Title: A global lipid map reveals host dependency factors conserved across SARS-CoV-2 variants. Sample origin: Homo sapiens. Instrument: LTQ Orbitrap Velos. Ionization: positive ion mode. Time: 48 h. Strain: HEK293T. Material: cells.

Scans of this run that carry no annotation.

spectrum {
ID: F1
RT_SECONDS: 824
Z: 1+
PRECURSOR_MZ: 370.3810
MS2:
87.0749 5%
161.1370 4%
226.0503 13%
227.1769 100%
273.2105 6%
274.2148 8%
292.2257 4%
296.9358 5%
302.9832 4%
308.3045 6%
310.3300 36%
311.2099 24%
312.2553 7%
314.2132 5%
328.2257 8%
338.2762 5%
352.2825 89%
353.2562 79%
}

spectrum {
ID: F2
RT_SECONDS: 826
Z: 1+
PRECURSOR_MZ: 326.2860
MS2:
325.2737 11%
325.3610 1%
326.1017 1%
326.1573 1%
326.1929 4%
326.2859 100%
326.3367 7%
326.3767 12%
}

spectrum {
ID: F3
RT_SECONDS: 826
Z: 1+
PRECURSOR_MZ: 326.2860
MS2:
102.1193 14%
137.1014 34%
161.1638 13%
165.2101 12%
172.0677 24%
183.1626 100%
201.1848 12%
231.1803 13%
240.1111 14%
241.1112 12%
251.0461 29%
258.1735 50%
270.2636 28%
273.2797 16%
281.2744 13%
284.7051 19%
298.3112 46%
308.2466 34%
}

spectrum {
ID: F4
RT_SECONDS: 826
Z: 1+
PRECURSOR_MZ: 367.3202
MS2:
126.1535 1%
128.1067 1%
181.9101 1%
210.8329 1%
271.7383 1%
301.1045 2%
314.9901 1%
346.6593 1%
367.3204 100%
}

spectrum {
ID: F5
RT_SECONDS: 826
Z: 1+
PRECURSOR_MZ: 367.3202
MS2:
109.0666 7%
123.9947 10%
165.1458 9%
175.1646 5%
179.0693 9%
182.1672 9%
193.2045 6%
205.1861 6%
210.1079 10%
227.1313 12%
239.2041 10%
285.3237 17%
295.3533 31%
297.3598 11%
308.6720 9%
309.3250 26%
349.3912 100%
353.3317 6%
}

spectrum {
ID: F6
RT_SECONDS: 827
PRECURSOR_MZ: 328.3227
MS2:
93.0374 13%
105.0334 11%
111.8537 12%
117.0737 100%
122.0597 12%
122.9321 15%
125.8774 12%
132.0153 12%
189.8628 13%
223.7923 12%
270.2666 13%
271.8842 13%
286.2213 37%
286.3124 47%
287.1015 13%
310.3111 15%
}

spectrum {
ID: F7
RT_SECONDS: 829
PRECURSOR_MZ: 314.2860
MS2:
224.9796 1%
226.9325 1%
259.9077 1%
268.2705 1%
269.2695 2%
314.2860 100%
}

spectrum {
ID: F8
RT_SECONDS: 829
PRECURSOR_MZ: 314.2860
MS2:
71.1033 15%
85.1041 9%
88.0578 16%
91.0304 8%
132.1439 24%
134.1271 2%
206.1427 9%
213.1588 11%
222.2685 6%
239.1025 9%
241.1967 9%
246.3035 31%
254.0897 19%
264.3170 15%
271.2130 40%
272.2843 8%
279.2262 23%
286.3039 100%
}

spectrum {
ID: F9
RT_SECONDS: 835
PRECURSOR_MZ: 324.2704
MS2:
88.0678 10%
135.0381 37%
156.9359 39%
179.2263 5%
183.1880 27%
186.0765 49%
216.2171 38%
230.2719 14%
243.0872 35%
247.2784 11%
254.2463 23%
257.1176 7%
281.3356 40%
282.3001 98%
307.3568 100%
}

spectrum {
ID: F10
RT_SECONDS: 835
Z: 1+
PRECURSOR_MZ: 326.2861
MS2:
324.0046 1%
326.2859 100%
}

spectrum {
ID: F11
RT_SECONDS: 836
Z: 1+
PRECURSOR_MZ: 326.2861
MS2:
98.0826 11%
123.9402 31%
174.9860 6%
183.1311 97%
193.9720 7%
196.2046 11%
225.1263 23%
251.1190 33%
254.2045 13%
258.1882 16%
259.2461 10%
266.2078 37%
267.2614 13%
268.2048 27%
292.2943 23%
296.2154 6%
308.2888 100%
309.2727 62%
}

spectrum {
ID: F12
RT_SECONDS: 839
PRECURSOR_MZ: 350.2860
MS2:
92.0528 1%
171.1213 14%
184.8679 1%
218.1577 2%
350.2854 100%
}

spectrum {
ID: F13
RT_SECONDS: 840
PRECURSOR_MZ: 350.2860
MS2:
114.9707 3%
143.0700 3%
144.0705 7%
171.1381 100%
172.0810 5%
174.1234 3%
181.1893 4%
189.1696 7%
196.1923 4%
210.1259 5%
211.1964 4%
217.2130 9%
218.1586 63%
248.2872 6%
290.2126 4%
294.0958 3%
319.7724 3%
333.3700 4%
}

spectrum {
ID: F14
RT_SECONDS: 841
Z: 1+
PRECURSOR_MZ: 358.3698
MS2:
103.1175 9%
106.1356 47%
107.1101 13%
115.1163 60%
116.1256 16%
123.1000 17%
130.1629 12%
217.1608 11%
226.2032 19%
273.3265 22%
274.3028 25%
276.2543 19%
281.1857 16%
284.0695 33%
288.0963 14%
298.2098 39%
311.9971 14%
341.3532 100%
}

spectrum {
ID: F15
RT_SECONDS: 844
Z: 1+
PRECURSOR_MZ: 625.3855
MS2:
199.0182 7%
201.0887 6%
267.3278 6%
337.3036 9%
339.2493 71%
340.3268 64%
341.2862 29%
369.7802 5%
463.2345 14%
464.2856 100%
501.4963 9%
526.3870 7%
543.1568 14%
565.4370 5%
567.4812 6%
607.3465 19%
608.1298 7%
617.0127 6%
}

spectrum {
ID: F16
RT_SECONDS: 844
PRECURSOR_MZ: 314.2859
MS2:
93.0092 1%
137.1202 1%
163.9283 1%
195.9456 1%
207.0465 1%
256.9333 1%
269.2664 2%
281.7468 1%
309.7187 1%
310.1311 1%
314.2860 100%
}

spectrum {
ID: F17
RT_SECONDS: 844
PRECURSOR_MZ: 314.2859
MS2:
100.0897 23%
110.1433 11%
124.1094 13%
151.0842 15%
152.1659 20%
202.2128 18%
205.1661 21%
206.2359 28%
222.2585 14%
227.2642 15%
240.2395 57%
244.2119 18%
246.0853 14%
255.1589 36%
258.2310 35%
271.1844 21%
286.3358 100%
297.3704 67%
}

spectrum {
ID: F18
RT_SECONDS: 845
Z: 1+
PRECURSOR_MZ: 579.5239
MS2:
496.7605 3%
502.4395 10%
503.4430 100%
519.3799 6%
520.1879 4%
521.4874 62%
561.3223 33%
562.1423 2%
570.9525 3%
}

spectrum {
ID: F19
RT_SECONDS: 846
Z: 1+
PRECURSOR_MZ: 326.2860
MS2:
325.2747 8%
325.3119 3%
325.3617 1%
325.9871 1%
326.1028 1%
326.1937 4%
326.2861 100%
326.3367 6%
326.3770 13%
}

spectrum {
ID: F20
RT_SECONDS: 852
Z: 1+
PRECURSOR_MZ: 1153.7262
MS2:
263.2281 28%
335.3260 36%
470.4257 86%
669.1642 34%
697.6526 30%
791.6199 100%
797.5535 59%
821.6959 26%
822.3865 35%
955.4895 37%
1068.5901 44%
1071.4352 33%
1087.8743 31%
1093.4417 61%
1109.8368 72%
1120.8016 27%
1121.4694 27%
1132.9218 66%
}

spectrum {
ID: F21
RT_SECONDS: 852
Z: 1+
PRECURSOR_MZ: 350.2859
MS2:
102.8903 1%
115.0938 1%
130.9192 1%
133.1053 3%
134.0477 1%
135.0837 1%
143.0892 2%
171.1209 12%
324.3536 1%
327.2931 1%
350.2855 100%
}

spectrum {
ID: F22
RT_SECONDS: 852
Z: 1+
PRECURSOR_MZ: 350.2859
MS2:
115.1067 4%
144.1561 11%
171.1051 100%
210.1653 3%
218.2186 100%
232.2734 3%
244.1653 3%
248.1241 3%
251.2127 3%
256.1784 2%
268.2981 2%
280.2801 6%
283.1047 5%
290.1857 7%
320.3414 3%
332.2953 14%
}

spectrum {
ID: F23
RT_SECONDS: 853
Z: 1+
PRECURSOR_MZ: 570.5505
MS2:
121.0505 7%
123.0533 7%
125.1096 4%
135.1508 19%
149.1767 10%
151.1916 4%
158.1427 4%
207.2580 6%
225.2108 43%
254.3180 28%
268.3385 5%
272.3014 100%
328.4089 19%
371.3318 6%
496.6574 14%
514.3984 6%
552.8134 13%
553.6356 11%
}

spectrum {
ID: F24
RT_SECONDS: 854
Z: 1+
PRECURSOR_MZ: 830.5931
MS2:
282.9579 14%
524.5772 13%
552.5174 11%
570.6175 29%
571.5961 34%
573.5208 19%
645.5668 100%
646.4343 23%
689.4958 19%
740.9598 13%
743.5173 11%
744.6236 17%
749.2114 17%
770.1130 13%
771.5393 62%
772.5139 22%
811.9825 17%
812.8860 33%
}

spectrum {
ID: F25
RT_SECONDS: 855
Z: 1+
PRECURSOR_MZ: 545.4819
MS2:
128.8609 27%
220.8184 21%
292.1259 25%
307.1379 32%
362.2715 27%
368.3092 27%
377.3303 20%
378.3686 45%
384.1954 19%
443.3325 22%
457.7679 22%
458.4688 19%
463.2358 100%
485.3316 50%
487.1158 56%
488.2840 47%
527.5201 81%
528.4937 42%
}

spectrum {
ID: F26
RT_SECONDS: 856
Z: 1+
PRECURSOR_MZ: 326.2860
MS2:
324.0141 1%
326.2864 100%
}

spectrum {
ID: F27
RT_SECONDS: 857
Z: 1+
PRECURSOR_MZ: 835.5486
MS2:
120.9667 10%
168.0278 24%
225.2224 2%
266.0052 100%
272.2974 2%
570.5505 28%
592.5344 5%
}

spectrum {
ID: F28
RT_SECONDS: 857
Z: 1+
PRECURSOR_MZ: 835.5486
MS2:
265.9255 100%
570.4834 58%
592.5994 6%
690.4708 22%
737.5069 14%
}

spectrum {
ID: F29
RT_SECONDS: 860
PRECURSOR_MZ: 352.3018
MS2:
138.1641 1%
270.2824 1%
311.1176 1%
352.2965 100%
}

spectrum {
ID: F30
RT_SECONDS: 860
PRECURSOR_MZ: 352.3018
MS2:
125.0656 21%
145.1190 19%
157.2064 18%
163.9682 20%
171.1052 19%
186.1837 16%
197.2150 29%
219.2380 23%
220.1450 31%
225.1710 19%
269.3353 14%
289.3485 19%
291.3043 36%
307.3475 22%
309.3428 16%
334.3204 100%
335.3321 84%
338.2100 14%
}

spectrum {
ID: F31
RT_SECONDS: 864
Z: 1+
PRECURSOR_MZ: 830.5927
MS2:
265.9589 20%
441.2650 27%
461.1409 19%
548.4692 22%
570.5634 52%
571.5288 100%
645.5308 52%
657.8640 32%
665.3901 27%
732.4421 24%
743.5498 45%
770.7059 24%
771.5897 50%
772.5292 33%
775.3622 23%
787.4443 20%
812.5013 82%
813.4130 32%
}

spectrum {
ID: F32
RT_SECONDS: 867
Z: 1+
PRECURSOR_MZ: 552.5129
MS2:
240.2186 20%
268.2411 31%
271.2719 7%
283.2430 50%
299.2838 12%
311.2584 100%
535.4207 2%
}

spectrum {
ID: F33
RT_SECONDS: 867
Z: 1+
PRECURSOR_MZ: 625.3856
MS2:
128.1325 3%
311.2978 6%
339.3007 10%
340.3776 3%
341.2834 32%
395.3799 4%
463.1527 13%
464.2421 100%
477.4576 3%
479.5253 3%
543.3294 4%
564.6998 12%
567.3433 6%
569.4528 3%
589.3118 4%
607.1130 5%
607.7242 6%
608.4601 3%
}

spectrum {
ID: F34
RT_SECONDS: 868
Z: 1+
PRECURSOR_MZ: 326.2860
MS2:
325.2736 7%
325.3595 1%
326.1045 1%
326.1929 4%
326.2861 100%
326.3426 22%
326.3793 15%
}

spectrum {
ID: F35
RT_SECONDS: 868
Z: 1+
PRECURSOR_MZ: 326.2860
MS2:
112.1266 9%
153.9225 8%
165.1838 9%
183.0572 50%
194.0822 8%
209.0435 9%
239.0871 17%
244.9247 10%
251.0189 49%
255.1590 10%
258.2276 19%
266.1763 10%
267.2419 27%
268.1757 7%
284.1395 24%
290.1396 16%
308.2772 100%
309.2745 50%
}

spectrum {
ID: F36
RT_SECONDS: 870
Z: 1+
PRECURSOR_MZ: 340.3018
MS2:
102.0919 1%
340.3022 100%
}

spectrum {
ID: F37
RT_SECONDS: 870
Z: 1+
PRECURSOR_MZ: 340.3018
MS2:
84.0848 29%
96.9552 8%
99.0150 12%
114.1073 13%
151.1169 8%
197.2187 8%
209.2035 15%
225.1763 8%
241.2737 8%
257.3236 9%
265.3040 30%
266.3347 43%
298.3456 8%
304.3749 28%
312.3573 23%
322.4016 82%
323.3879 100%
324.1433 7%
}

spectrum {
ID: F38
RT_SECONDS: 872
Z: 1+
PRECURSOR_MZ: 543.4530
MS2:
316.2099 13%
317.2691 1%
344.2192 15%
345.2058 2%
377.3206 1%
525.3785 1%
526.4521 1%
543.4498 100%
}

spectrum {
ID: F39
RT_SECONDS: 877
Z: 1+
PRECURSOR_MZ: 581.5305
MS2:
503.7720 2%
504.6968 7%
505.5680 24%
521.5524 3%
522.7123 31%
523.4958 100%
563.5006 5%
}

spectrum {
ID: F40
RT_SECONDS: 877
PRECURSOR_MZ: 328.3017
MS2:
100.0059 1%
117.0738 4%
175.1062 1%
193.9032 1%
199.1183 1%
203.1050 1%
218.2726 1%
278.1524 1%
286.2231 1%
286.3118 2%
304.2321 2%
310.3139 2%
328.3017 100%
}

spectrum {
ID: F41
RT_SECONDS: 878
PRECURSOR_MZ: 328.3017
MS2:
86.1081 7%
117.0895 79%
132.0731 9%
138.1698 6%
177.1171 5%
246.9989 9%
251.1459 11%
252.2500 11%
255.2417 7%
259.1614 9%
264.8292 6%
266.3252 6%
284.3162 11%
286.3239 100%
296.3197 7%
297.3217 10%
300.3401 10%
311.3689 100%
}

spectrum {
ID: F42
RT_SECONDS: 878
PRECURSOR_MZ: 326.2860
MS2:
325.2737 6%
325.3269 1%
325.3643 1%
326.1036 1%
326.1944 3%
326.2581 1%
326.2861 100%
326.3387 9%
326.3763 15%
}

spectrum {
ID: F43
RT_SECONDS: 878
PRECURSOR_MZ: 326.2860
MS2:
86.0233 18%
88.0695 4%
133.1458 10%
135.0517 9%
144.9868 7%
172.0269 18%
172.9882 4%
182.0159 8%
183.2329 24%
196.1914 8%
215.2640 8%
216.2381 8%
249.2313 6%
258.1697 20%
266.3258 43%
267.2463 14%
308.3039 100%
309.3438 81%
}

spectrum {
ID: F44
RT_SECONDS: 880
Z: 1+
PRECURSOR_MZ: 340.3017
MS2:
109.1020 1%
340.3017 100%
}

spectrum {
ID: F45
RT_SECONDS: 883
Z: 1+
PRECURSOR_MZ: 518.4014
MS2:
280.3445 46%
309.2765 10%
311.2629 11%
360.2625 19%
368.9460 17%
417.4054 23%
426.0518 11%
431.3573 27%
433.3859 12%
435.4761 14%
438.3836 13%
454.4960 10%
460.3737 17%
462.5067 36%
486.5810 24%
500.3414 100%
501.3876 54%
509.9527 10%
}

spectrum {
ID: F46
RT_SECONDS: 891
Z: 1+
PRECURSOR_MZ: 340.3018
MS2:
339.2894 15%
339.3457 10%
340.2109 4%
340.3018 100%
340.3586 56%
}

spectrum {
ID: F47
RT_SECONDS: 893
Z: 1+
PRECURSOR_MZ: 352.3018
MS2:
116.1162 1%
243.1608 1%
253.0048 1%
270.2809 1%
352.2984 100%
}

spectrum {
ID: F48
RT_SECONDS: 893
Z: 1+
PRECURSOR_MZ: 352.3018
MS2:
100.1109 10%
143.0966 7%
171.0458 31%
173.0545 18%
185.9581 11%
207.1515 12%
219.2202 22%
226.1993 25%
275.2818 18%
279.1369 11%
290.1135 18%
294.1612 7%
295.3395 13%
305.2800 15%
317.0473 32%
322.0443 11%
334.2760 71%
335.3177 100%
}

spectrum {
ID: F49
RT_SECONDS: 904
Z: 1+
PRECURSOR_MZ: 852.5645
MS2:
92.9155 5%
117.1241 4%
184.0745 76%
202.9318 5%
220.9030 5%
286.9918 100%
305.0035 10%
324.0109 5%
361.7646 5%
550.4888 5%
567.3719 6%
603.2192 5%
765.4515 16%
}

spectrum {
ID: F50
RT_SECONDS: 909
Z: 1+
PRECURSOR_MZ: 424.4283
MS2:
105.0672 16%
123.0840 6%
217.1965 5%
221.1222 7%
225.2009 39%
231.2067 7%
278.2373 8%
301.3055 100%
301.9165 10%
338.3926 6%
342.0894 6%
364.3550 7%
366.7187 18%
368.3066 5%
369.3115 5%
396.9650 7%
406.4026 23%
407.4115 54%
}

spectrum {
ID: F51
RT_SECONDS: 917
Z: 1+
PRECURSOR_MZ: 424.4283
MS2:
105.1208 4%
140.1757 5%
147.1035 3%
158.0911 19%
222.1562 3%
225.2151 19%
282.0984 3%
287.2716 5%
301.1790 100%
312.3602 6%
329.1705 4%
338.8455 6%
343.3524 4%
354.2941 5%
368.3430 4%
382.3931 3%
406.1892 25%
407.3858 36%
}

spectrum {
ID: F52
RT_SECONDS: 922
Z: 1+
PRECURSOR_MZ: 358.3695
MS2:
106.0389 8%
115.1204 8%
116.1571 5%
135.0863 5%
145.1259 9%
179.1584 5%
233.0887 3%
262.2162 11%
266.1578 9%
269.1758 3%
288.2055 4%
296.3600 11%
316.3025 3%
339.4007 24%
340.3958 89%
341.3949 16%
344.3456 5%
358.3649 100%
}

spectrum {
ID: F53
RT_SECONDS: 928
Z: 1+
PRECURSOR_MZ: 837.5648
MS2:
441.6507 9%
482.6701 10%
538.4282 15%
552.5511 13%
577.5237 18%
617.3404 14%
650.4833 20%
651.5480 30%
652.6046 100%
677.5914 13%
717.6320 16%
725.4929 10%
755.6227 9%
777.8113 15%
778.7333 28%
796.6541 9%
819.6813 26%
820.5575 42%
}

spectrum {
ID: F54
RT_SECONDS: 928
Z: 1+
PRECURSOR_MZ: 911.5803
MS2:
283.0280 21%
284.1987 17%
284.9686 25%
497.2303 17%
648.3672 30%
649.5383 21%
650.4188 24%
651.4573 100%
791.5167 26%
793.6354 27%
800.5432 22%
825.4413 16%
826.4557 72%
827.1254 25%
851.5071 22%
853.3635 40%
893.5314 51%
894.8204 28%
}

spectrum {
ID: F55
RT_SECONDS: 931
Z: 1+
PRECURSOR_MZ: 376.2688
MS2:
86.0269 9%
88.0945 3%
105.0197 5%
148.1180 17%
149.0706 3%
150.0817 3%
171.0214 5%
207.2261 5%
230.0869 10%
255.1393 8%
280.2667 9%
294.2327 100%
295.1617 20%
315.7738 4%
333.3431 3%
357.3112 22%
358.4293 50%
359.3197 18%
}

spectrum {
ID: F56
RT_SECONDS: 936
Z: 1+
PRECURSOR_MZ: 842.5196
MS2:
265.9991 100%
577.6014 58%
599.5389 5%
697.6785 16%
744.5849 14%
783.4938 2%
}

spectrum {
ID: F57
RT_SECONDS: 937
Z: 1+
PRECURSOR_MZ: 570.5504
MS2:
121.1133 6%
123.1369 6%
125.0670 3%
135.0668 11%
137.1357 5%
149.1440 8%
151.1469 4%
153.1099 5%
163.2121 3%
207.1895 5%
225.1485 43%
254.2264 25%
272.2839 100%
283.3179 3%
328.3243 11%
514.6910 4%
552.5962 2%
553.5114 5%
}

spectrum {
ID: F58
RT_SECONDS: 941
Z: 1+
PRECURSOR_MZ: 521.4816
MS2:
198.1931 2%
264.2990 22%
305.7887 4%
348.3441 3%
401.4329 4%
418.2171 3%
434.1900 16%
460.3935 4%
461.4684 9%
463.3785 14%
476.7654 4%
489.7809 4%
491.4692 4%
493.4229 2%
501.9121 10%
502.5283 100%
503.5034 73%
504.4244 23%
}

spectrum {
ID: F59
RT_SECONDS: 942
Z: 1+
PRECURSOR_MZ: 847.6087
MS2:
222.0555 30%
283.0076 42%
459.3373 41%
506.2166 51%
509.2583 44%
564.4227 60%
565.3071 57%
604.5846 80%
662.8514 75%
726.2654 25%
745.7955 30%
746.4831 26%
749.6548 30%
765.4664 32%
788.6213 41%
789.4913 47%
829.6835 100%
830.6782 70%
}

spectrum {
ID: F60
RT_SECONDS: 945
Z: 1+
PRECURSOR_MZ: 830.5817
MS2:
224.0854 4%
266.0500 7%
475.3171 5%
548.2258 4%
570.6714 29%
571.7067 20%
572.4818 4%
573.6801 4%
588.4816 4%
645.4524 17%
718.2191 4%
743.5751 100%
744.5931 13%
745.6396 8%
770.4448 14%
771.6565 9%
812.3540 15%
813.4155 7%
}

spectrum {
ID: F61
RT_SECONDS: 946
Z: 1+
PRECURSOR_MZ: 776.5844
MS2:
183.9813 39%
504.3202 46%
522.2947 100%
522.9044 2%
593.5150 2%
716.7843 2%
717.4565 15%
758.4582 6%
}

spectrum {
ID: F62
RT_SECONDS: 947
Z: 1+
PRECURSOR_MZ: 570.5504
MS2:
121.0100 5%
123.1047 4%
135.0784 10%
137.0923 2%
149.1336 6%
151.1355 4%
153.0378 3%
163.1367 3%
172.1093 2%
207.1672 2%
225.1712 42%
254.2950 16%
271.2489 5%
272.2854 100%
328.3515 11%
496.5644 11%
514.5468 2%
}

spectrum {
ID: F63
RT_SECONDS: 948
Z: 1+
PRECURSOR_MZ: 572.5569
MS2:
123.0608 7%
135.1470 11%
149.1133 6%
150.1598 7%
151.1562 6%
163.1999 7%
225.1572 44%
226.2583 42%
227.2517 9%
255.2678 16%
272.3075 69%
273.2863 100%
274.2901 34%
328.3343 9%
329.4041 11%
497.5435 10%
498.5675 8%
554.6625 12%
}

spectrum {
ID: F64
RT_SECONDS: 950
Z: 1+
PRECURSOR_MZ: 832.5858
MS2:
207.9694 15%
258.0755 58%
355.0021 12%
475.2971 15%
572.5743 17%
575.4700 82%
625.5604 35%
647.5594 100%
731.6379 33%
743.3836 19%
744.5767 43%
745.5864 58%
750.2994 23%
773.6337 42%
802.0256 15%
813.5009 27%
814.5845 67%
815.4910 13%
}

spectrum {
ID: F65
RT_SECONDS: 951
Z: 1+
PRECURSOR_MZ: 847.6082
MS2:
102.0019 5%
120.9667 17%
123.1324 6%
124.0370 5%
180.7922 5%
222.0150 100%
283.0203 30%
339.2921 5%
466.8435 5%
537.3780 7%
648.5069 10%
767.4035 6%
}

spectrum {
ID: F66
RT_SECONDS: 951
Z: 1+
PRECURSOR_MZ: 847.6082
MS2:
181.0594 9%
221.9353 51%
282.9969 24%
441.4111 11%
459.3315 12%
506.4554 10%
509.1616 17%
565.9861 9%
575.4821 14%
604.4908 16%
648.6255 30%
662.5204 22%
745.7322 20%
746.5062 27%
788.0319 13%
789.4981 100%
818.5635 10%
829.6266 22%
}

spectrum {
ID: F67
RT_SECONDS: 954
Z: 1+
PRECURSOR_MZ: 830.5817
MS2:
184.1425 10%
266.0236 11%
565.4944 5%
570.5372 27%
571.5780 21%
589.5219 5%
645.6215 6%
743.5194 100%
744.5109 14%
745.6055 17%
754.4873 5%
770.8629 7%
771.5764 11%
772.6182 29%
780.7709 8%
811.3796 5%
812.5420 18%
813.5870 7%
}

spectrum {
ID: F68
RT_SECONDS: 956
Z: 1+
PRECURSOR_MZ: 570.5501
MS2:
121.0685 5%
122.9066 7%
135.0668 13%
137.1533 6%
149.1834 8%
162.9395 3%
207.1801 6%
225.1656 52%
272.3178 100%
328.3552 13%
496.5311 17%
}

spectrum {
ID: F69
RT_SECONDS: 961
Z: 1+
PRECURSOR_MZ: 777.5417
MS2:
110.0218 3%
120.9667 13%
184.0743 6%
207.9992 100%
570.5500 28%
592.5324 11%
690.5096 2%
}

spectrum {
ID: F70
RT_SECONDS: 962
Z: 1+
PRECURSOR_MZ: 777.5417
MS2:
184.0424 6%
207.9723 100%
461.3191 5%
535.4150 2%
570.5481 75%
592.5369 35%
610.5645 4%
679.5978 30%
689.5546 5%
690.5336 83%
717.3538 2%
718.4867 3%
}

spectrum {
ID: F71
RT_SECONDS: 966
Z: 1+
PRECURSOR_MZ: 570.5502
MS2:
121.0483 5%
135.1158 10%
137.1268 3%
151.1722 4%
163.1788 3%
225.1999 48%
254.3178 23%
272.3311 100%
328.3929 11%
496.5524 15%
514.5924 4%
}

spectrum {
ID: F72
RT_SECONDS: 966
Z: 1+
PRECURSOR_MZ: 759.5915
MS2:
183.9989 2%
399.3122 20%
447.3704 3%
572.5851 4%
573.5561 2%
574.6042 5%
618.4290 12%
701.3742 100%
709.6401 3%
716.4845 10%
728.4286 2%
741.4200 5%
}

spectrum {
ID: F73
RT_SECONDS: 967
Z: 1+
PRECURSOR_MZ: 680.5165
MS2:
184.0743 100%
185.0779 28%
186.0787 13%
}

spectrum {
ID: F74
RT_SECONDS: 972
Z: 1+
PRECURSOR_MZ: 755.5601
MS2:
95.0865 3%
184.0744 100%
185.0779 17%
225.2228 5%
263.0682 2%
272.2991 5%
299.2632 2%
359.3329 3%
514.4666 3%
570.5502 51%
638.4549 6%
697.5413 2%
}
